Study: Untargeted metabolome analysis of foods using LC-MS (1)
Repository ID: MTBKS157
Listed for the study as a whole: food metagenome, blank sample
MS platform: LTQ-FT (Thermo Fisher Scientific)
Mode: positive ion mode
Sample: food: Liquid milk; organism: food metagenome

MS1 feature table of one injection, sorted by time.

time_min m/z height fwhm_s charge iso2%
102.17 581.466 3.6e3 45 - -
102.24 672.414 1.4e4 198 - -
102.24 843.094 1.2e4 26 - -
102.24 1038.259 7.2e3 27 1 -
102.24 445.253 4.8e3 58 - -
102.24 730.449 4.7e3 51 - -
102.29 554.177 2.9e4 14 1 -
102.29 613.804 1.6e4 29 - -
102.29 598.490 1.5e4 86 - -
102.29 965.805 1.3e4 22 - -
102.29 517.715 1.2e4 276 - -
102.29 612.643 8.8e3 103 - -
102.29 667.509 8.3e3 45 - -
102.29 677.019 8.1e3 119 - -
102.29 1037.279 7.0e3 96 - -
102.29 489.329 5.2e3 16 - -
102.29 426.234 4.4e3 19 - -
102.33 1072.312 2.7e4 93 - -
102.33 519.139 2.7e4 14 1 38
102.33 953.852 2.5e4 109 1 -
102.33 750.201 1.0e4 81 - -
102.33 967.823 8.7e3 107 - -
102.33 563.832 8.7e3 164 - -
102.33 520.463 6.7e3 20 - -
102.33 920.694 6.5e3 20 - -
102.33 373.326 5.4e3 14 - -
102.33 694.500 4.2e3 18 - -
102.33 490.273 4.0e3 29 - -
102.37 1161.342 7.1e3 17 - -
102.41 1075.316 1.7e4 108 1 29
102.41 776.475 1.3e4 70 - -
102.41 1286.152 8.3e3 13 - -
102.41 399.288 6.6e3 33 - -
102.41 519.211 6.6e3 28 - -
102.41 595.542 6.0e3 24 - -
102.41 429.320 4.7e3 27 - -
102.45 1127.618 8.1e3 21 - -
102.45 628.495 7.6e3 19 - -
102.45 480.489 5.6e3 17 - -
102.45 409.281 4.7e3 47 - -
